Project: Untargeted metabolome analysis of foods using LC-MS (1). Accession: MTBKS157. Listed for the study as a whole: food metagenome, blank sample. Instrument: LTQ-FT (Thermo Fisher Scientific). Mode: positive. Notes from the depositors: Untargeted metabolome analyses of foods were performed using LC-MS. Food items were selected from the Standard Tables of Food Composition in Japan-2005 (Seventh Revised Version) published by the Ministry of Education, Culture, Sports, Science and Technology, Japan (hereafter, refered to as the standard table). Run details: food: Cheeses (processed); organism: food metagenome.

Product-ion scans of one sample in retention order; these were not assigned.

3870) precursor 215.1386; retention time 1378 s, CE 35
|m/z|Rel. Int.|
|-----|-----|
|115.953|100|

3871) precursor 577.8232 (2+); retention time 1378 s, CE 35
|m/z|Rel. Int.|
|-----|-----|
|568.946|100|
|569.591|72|
|509.435|25|
|911.578|17|
|510.164|17|
|893.544|14|
|244.123|13|
|560.603|8|
|920.552|8|
|894.653|7|
|912.638|6|
|505.058|5|
|235.128|5|

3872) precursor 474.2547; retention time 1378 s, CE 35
|m/z|Rel. Int.|
|-----|-----|
|246.066|100|
|457.189|95|
|247.178|77|
|343.058|66|
|342.079|53|
|456.154|41|
|458.252|27|
|229.116|24|
|325.267|22|
|324.082|22|
|440.296|21|
|439.349|20|
|230.018|13|
|297.045|7|

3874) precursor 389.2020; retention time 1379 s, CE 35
|m/z|Rel. Int.|
|-----|-----|
|371.188|100|
|147.015|13|

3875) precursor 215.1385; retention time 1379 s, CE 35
|m/z|Rel. Int.|
|-----|-----|
|115.907|100|

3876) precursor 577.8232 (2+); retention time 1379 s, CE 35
|m/z|Rel. Int.|
|-----|-----|
|569.138|100|
|509.652|25|
|911.596|14|
|570.102|11|
|893.646|9|
|920.589|8|
|244.122|8|
|894.607|6|
|912.683|5|

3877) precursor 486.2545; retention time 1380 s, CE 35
|m/z|Rel. Int.|
|-----|-----|
|373.221|100|
|258.131|78|
|259.150|72|
|276.175|42|
|211.043|16|
|339.197|16|
|241.103|15|
|468.440|13|
|437.407|10|
|226.177|8|
|469.134|7|
|399.013|6|
|222.951|5|
|476.866|5|

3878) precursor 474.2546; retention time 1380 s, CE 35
|m/z|Rel. Int.|
|-----|-----|
|457.220|100|
|246.083|84|
|343.075|66|
|247.071|64|
|342.195|45|
|456.501|28|
|229.094|23|
|325.109|22|
|230.143|20|
|439.157|18|
|458.384|18|
|324.177|18|
|440.305|14|
|297.318|6|

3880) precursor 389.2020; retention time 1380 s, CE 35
|m/z|Rel. Int.|
|-----|-----|
|371.198|100|
|146.973|13|
|353.257|4|

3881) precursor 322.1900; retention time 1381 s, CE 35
|m/z|Rel. Int.|
|-----|-----|
|305.210|100|
|304.361|30|
|175.176|25|
|263.227|17|
|157.028|15|
|190.144|13|
|287.197|10|
|262.260|7|
|312.876|6|

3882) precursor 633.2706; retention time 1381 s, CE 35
|m/z|Rel. Int.|
|-----|-----|
|487.298|100|
|469.137|95|
|615.247|66|
|374.161|20|
|459.256|18|
|451.078|18|
|423.211|17|
|597.264|17|
|356.135|16|
|260.186|13|
|243.130|10|
|440.990|9|

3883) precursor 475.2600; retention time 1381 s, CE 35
|m/z|Rel. Int.|
|-----|-----|
|246.104|100|
|457.197|82|
|342.119|52|
|343.094|46|
|456.197|45|
|247.207|39|
|228.967|29|
|230.090|20|
|325.160|17|
|324.046|16|
|439.189|16|
|440.151|12|
|458.287|11|
|297.236|6|

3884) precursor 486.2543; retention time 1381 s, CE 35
|m/z|Rel. Int.|
|-----|-----|
|373.280|100|
|258.135|85|
|259.170|65|
|276.137|41|
|468.179|21|
|241.132|20|
|339.313|15|
|211.117|9|
|399.020|6|
|226.098|4|
|476.738|4|

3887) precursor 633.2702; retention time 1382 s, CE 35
|m/z|Rel. Int.|
|-----|-----|
|487.125|100|
|615.261|83|
|469.113|78|
|422.909|18|
|451.200|17|
|441.104|16|
|459.237|16|
|356.210|15|
|260.299|11|
|374.064|10|
|597.004|8|
|243.184|6|

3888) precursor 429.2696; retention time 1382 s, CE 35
|m/z|Rel. Int.|
|-----|-----|
|215.076|100|
|419.909|56|
|411.143|45|
|231.202|28|
|387.162|20|
|396.852|18|
|392.754|11|
|244.119|10|
|417.803|10|
|385.124|9|
|411.839|9|
|338.292|8|
|421.427|4|
|220.996|4|

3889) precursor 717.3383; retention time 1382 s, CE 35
|m/z|Rel. Int.|
|-----|-----|
|567.316|100|
|585.283|81|
|568.340|41|
|700.411|38|
|489.325|36|
|699.514|32|
|682.330|27|
|376.224|22|
|472.295|15|
|244.039|11|
|357.160|11|
|359.154|10|
|540.222|10|
|550.158|6|

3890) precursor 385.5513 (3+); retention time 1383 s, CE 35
|m/z|Rel. Int.|
|-----|-----|
|456.526|100|
|370.755|66|
|505.008|45|
|337.020|40|
|509.593|29|
|513.579|24|
|379.864|22|
|374.131|19|
|447.583|18|
|244.106|13|
|327.841|13|
|500.862|12|
|569.610|12|
|496.081|10|

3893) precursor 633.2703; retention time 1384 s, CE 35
|m/z|Rel. Int.|
|-----|-----|
|487.302|100|
|469.117|77|
|615.294|64|
|451.187|20|
|423.246|16|
|374.098|14|
|356.132|13|
|459.301|12|
|243.148|10|
|260.189|7|
|597.282|7|
|440.741|6|
|441.343|5|

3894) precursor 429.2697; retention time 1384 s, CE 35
|m/z|Rel. Int.|
|-----|-----|
|215.146|100|
|420.052|45|
|411.069|30|
|392.098|26|
|231.109|20|
|387.361|16|
|417.018|12|
|401.979|12|
|386.699|11|
|245.244|9|
|244.085|7|
|422.720|6|
|338.378|6|
|339.005|5|

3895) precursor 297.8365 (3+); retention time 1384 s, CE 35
|m/z|Rel. Int.|
|-----|-----|
|396.962|100|
|281.988|27|
|282.704|23|
|380.931|22|
|371.985|13|
|275.986|12|
|266.704|9|
|401.816|6|
|643.546|4|

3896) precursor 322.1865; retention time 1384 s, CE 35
|m/z|Rel. Int.|
|-----|-----|
|305.220|100|
|306.313|88|
|175.019|19|
|263.190|19|
|264.225|15|
|157.059|13|
|190.053|12|
|288.155|11|
|158.044|10|
|287.234|8|
|191.102|8|
|176.160|7|
|262.295|5|

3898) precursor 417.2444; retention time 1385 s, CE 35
|m/z|Rel. Int.|
|-----|-----|
|304.193|100|
|400.374|91|
|286.151|43|
|287.249|16|
|269.202|13|
|399.476|13|
|157.097|13|
|241.168|10|
|381.391|8|
|227.165|8|
|203.153|7|
|358.346|7|
|407.799|6|
|408.709|4|

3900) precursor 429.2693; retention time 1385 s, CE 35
|m/z|Rel. Int.|
|-----|-----|
|215.077|100|
|410.736|57|
|386.995|48|
|411.376|47|
|396.669|43|
|230.921|30|
|420.057|30|
|392.080|24|
|417.501|21|
|244.025|13|
|245.229|13|
|393.358|12|
|337.283|11|
|347.773|11|

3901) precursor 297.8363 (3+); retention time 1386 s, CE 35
|m/z|Rel. Int.|
|-----|-----|
|396.942|100|
|282.665|28|
|281.903|27|
|380.823|20|
|275.955|19|
|371.962|12|
|266.645|10|
|401.992|9|
|381.476|6|
|372.930|5|

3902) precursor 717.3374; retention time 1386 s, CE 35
|m/z|Rel. Int.|
|-----|-----|
|567.297|100|
|585.286|87|
|568.365|39|
|700.490|29|
|489.286|25|
|699.275|20|
|682.435|19|
|376.240|15|
|540.288|11|
|550.288|11|
|472.126|10|
|438.145|10|
|439.263|9|
|456.192|8|

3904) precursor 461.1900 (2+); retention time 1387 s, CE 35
|m/z|Rel. Int.|
|-----|-----|
|412.453|100|
|403.525|9|

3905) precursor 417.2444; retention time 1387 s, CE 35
|m/z|Rel. Int.|
|-----|-----|
|304.189|100|
|400.420|98|
|286.231|42|
|203.200|22|
|287.181|19|
|269.193|15|
|157.145|12|
|227.133|10|
|241.237|9|
|358.205|6|
|381.376|5|
|407.775|5|
|243.192|4|

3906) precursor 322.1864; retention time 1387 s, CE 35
|m/z|Rel. Int.|
|-----|-----|
|306.228|100|
|305.255|67|
|175.143|18|
|264.203|15|
|263.113|14|
|158.073|10|
|157.108|10|
|190.052|10|
|304.274|10|
|288.231|8|
|191.128|8|
|176.165|8|

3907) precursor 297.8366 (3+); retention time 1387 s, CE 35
|m/z|Rel. Int.|
|-----|-----|
|397.009|100|
|281.976|27|
|282.633|25|
|380.958|21|
|371.922|12|
|275.941|9|
|401.982|7|
|266.611|6|

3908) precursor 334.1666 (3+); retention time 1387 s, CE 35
|m/z|Rel. Int.|
|-----|-----|
|392.096|100|
|457.498|61|
|492.506|49|
|318.726|41|
|319.404|31|
|322.610|25|
|427.774|20|
|383.226|19|
|436.731|18|
|191.058|12|
|428.403|10|
|219.004|9|
|448.729|8|
|312.797|7|

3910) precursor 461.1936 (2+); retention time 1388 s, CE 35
|m/z|Rel. Int.|
|-----|-----|
|412.430|100|
|403.300|7|

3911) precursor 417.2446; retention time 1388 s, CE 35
|m/z|Rel. Int.|
|-----|-----|
|400.285|100|
|304.208|83|
|203.157|39|
|286.184|37|
|287.283|18|
|399.261|15|
|269.153|9|
|157.068|9|
|381.437|9|
|227.056|8|
|358.191|7|
|407.895|4|

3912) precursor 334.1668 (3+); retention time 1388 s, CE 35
|m/z|Rel. Int.|
|-----|-----|
|391.984|100|
|457.470|51|
|318.730|44|
|492.564|41|
|322.641|35|
|319.357|26|
|427.824|24|
|383.241|20|
|436.901|16|
|313.009|13|
|448.602|9|
|190.929|9|
|219.112|9|
|483.578|7|

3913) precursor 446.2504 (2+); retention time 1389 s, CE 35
|m/z|Rel. Int.|
|-----|-----|
|396.920|100|
|437.553|95|
|577.412|64|
|353.468|53|
|705.498|40|
|478.375|26|
|742.565|19|
|792.444|19|
|414.393|18|
|706.497|18|
|272.313|17|
|578.452|15|
|743.525|13|
|380.914|13|

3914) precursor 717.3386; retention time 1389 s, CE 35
|m/z|Rel. Int.|
|-----|-----|
|567.346|100|
|585.349|94|
|700.354|48|
|682.291|42|
|489.250|41|
|699.477|38|
|568.230|36|
|472.240|20|
|376.204|19|
|243.998|10|
|557.420|9|
|681.321|9|
|357.173|8|
|456.326|7|

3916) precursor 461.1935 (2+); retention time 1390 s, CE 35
|m/z|Rel. Int.|
|-----|-----|
|412.445|100|
|403.291|7|

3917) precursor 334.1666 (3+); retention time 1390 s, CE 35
|m/z|Rel. Int.|
|-----|-----|
|391.938|100|
|318.857|48|
|457.413|40|
|492.461|33|
|427.918|29|
|436.800|21|
|322.577|17|
|383.152|12|
|191.065|8|
|219.006|8|
|483.321|8|
|448.623|8|
|525.430|6|
|373.722|4|

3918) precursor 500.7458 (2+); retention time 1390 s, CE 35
|m/z|Rel. Int.|
|-----|-----|
|391.958|100|
|782.524|76|
|492.007|67|
|654.421|64|
|783.535|64|
|854.542|51|
|525.426|34|
|636.378|27|
|476.392|26|
|646.354|25|
|355.362|21|
|428.310|20|
|855.497|19|
|655.596|19|

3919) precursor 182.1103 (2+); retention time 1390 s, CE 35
|m/z|Rel. Int.|
|-----|-----|
|165.000|100|
|136.032|12|

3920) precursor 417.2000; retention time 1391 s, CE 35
|m/z|Rel. Int.|
|-----|-----|
|203.060|100|
|400.263|76|
|304.311|71|
|286.273|33|
|399.228|18|
|287.197|14|
|269.160|10|
|381.148|8|
|157.064|7|
|241.188|7|
|227.144|5|
|173.162|5|

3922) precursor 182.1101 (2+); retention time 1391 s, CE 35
|m/z|Rel. Int.|
|-----|-----|
|165.026|100|
|136.023|23|
|109.899|8|
|164.316|4|

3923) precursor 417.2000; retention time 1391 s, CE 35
|m/z|Rel. Int.|
|-----|-----|
|203.031|100|
|400.307|58|
|304.311|53|
|286.196|22|
|399.177|21|
|408.423|11|
|407.735|11|
|287.260|8|
|269.115|6|
|358.297|4|
|241.255|4|
|157.110|4|

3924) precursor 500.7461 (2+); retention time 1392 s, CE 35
|m/z|Rel. Int.|
|-----|-----|
|391.940|100|
|783.484|56|
|492.008|50|
|782.528|49|
|854.615|43|
|654.326|35|
|525.312|34|
|383.211|21|
|636.197|19|
|655.447|14|
|476.391|13|
|784.543|12|
|646.541|12|
|428.081|10|

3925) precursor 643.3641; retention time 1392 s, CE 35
|m/z|Rel. Int.|
|-----|-----|
|322.240|100|

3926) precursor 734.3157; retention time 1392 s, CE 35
|m/z|Rel. Int.|
|-----|-----|
|588.389|100|
|570.206|72|
|560.409|28|
|457.159|15|
|358.311|13|
|552.521|11|
|716.325|10|
|475.334|9|
|504.038|9|
|486.304|6|
|542.308|4|
|469.076|4|

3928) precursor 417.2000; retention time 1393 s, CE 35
|m/z|Rel. Int.|
|-----|-----|
|203.073|100|
|400.298|30|
|304.273|21|
|399.168|17|
|286.247|15|
|408.065|7|
|287.109|4|

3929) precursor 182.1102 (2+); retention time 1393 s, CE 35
|m/z|Rel. Int.|
|-----|-----|
|165.004|100|
|135.942|17|
|110.982|4|

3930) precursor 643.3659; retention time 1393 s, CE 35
|m/z|Rel. Int.|
|-----|-----|
|322.239|100|

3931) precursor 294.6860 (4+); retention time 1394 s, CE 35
|m/z|Rel. Int.|
|-----|-----|
|343.802|100|
|338.007|49|
|286.164|25|
|396.931|19|
|283.417|17|
|332.025|10|
|120.012|9|
|453.978|8|
|270.142|8|
|388.525|7|
|279.131|7|
|445.766|7|
|436.859|6|
|312.545|6|

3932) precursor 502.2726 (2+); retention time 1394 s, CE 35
|m/z|Rel. Int.|
|-----|-----|
|450.006|100|
|493.213|45|
|441.108|38|
|435.847|26|
|494.027|23|
|818.472|16|
|432.386|15|
|436.471|13|
|785.560|11|
|427.141|8|
|784.586|8|
|786.486|8|
|441.787|7|
|393.535|7|

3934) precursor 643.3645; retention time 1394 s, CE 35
|m/z|Rel. Int.|
|-----|-----|
|322.238|100|

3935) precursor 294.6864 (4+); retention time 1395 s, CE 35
|m/z|Rel. Int.|
|-----|-----|
|343.764|100|
|337.970|47|
|286.073|28|
|397.059|20|
|283.453|13|
|332.070|12|
|270.334|11|
|279.016|8|
|445.495|7|
|120.087|7|
|423.181|7|
|320.812|7|
|454.007|6|
|332.872|6|

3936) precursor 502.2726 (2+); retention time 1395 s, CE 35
|m/z|Rel. Int.|
|-----|-----|
|449.991|100|
|493.411|63|
|435.909|39|
|441.129|30|
|432.151|14|
|427.119|12|
|818.660|12|
|475.147|9|
|484.303|9|
|542.291|7|
|656.499|7|
|785.494|6|
|441.945|5|
|384.789|5|

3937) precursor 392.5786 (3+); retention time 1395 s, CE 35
|m/z|Rel. Int.|
|-----|-----|
|506.164|100|
|515.173|85|
|512.474|37|
|381.108|34|
|332.770|22|
|320.843|21|
|497.682|20|
|536.379|15|
|386.838|14|
|312.168|13|
|337.687|12|
|507.088|12|
|324.348|10|
|166.052|8|

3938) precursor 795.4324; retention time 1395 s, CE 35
|m/z|Rel. Int.|
|-----|-----|
|322.342|100|
|777.187|58|
|734.372|51|
|655.271|24|
|741.266|11|

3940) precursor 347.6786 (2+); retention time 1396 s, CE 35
|m/z|Rel. Int.|
|-----|-----|
|339.328|100|
|566.323|23|
|451.340|8|

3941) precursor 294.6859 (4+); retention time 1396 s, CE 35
|m/z|Rel. Int.|
|-----|-----|
|343.829|100|
|286.164|29|
|337.850|28|
|396.970|14|
|338.516|14|
|283.449|12|
|331.909|12|
|279.200|9|
|445.536|9|
|270.290|8|
|120.031|7|
|442.144|6|
|423.034|6|
|320.975|5|

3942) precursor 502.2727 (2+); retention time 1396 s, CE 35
|m/z|Rel. Int.|
|-----|-----|
|450.066|100|
|493.184|85|
|441.101|52|
|436.091|44|
|432.171|24|
|494.069|20|
|818.535|15|
|785.563|13|
|542.488|13|
|423.679|12|
|427.372|9|
|689.646|9|
|588.650|9|
|819.626|7|

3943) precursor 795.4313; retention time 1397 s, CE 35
|m/z|Rel. Int.|
|-----|-----|
|322.271|100|
|741.380|11|
|305.342|8|
|546.976|6|
|697.732|4|
|632.696|4|

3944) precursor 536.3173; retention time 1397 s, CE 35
|m/z|Rel. Int.|
|-----|-----|
|385.370|100|
|421.154|93|
|468.060|92|
|322.379|87|
|477.751|73|
|487.963|64|
|244.115|54|
|509.514|34|
|529.450|34|
|469.017|31|
|456.308|29|
|344.258|29|
|448.691|26|
|519.364|25|
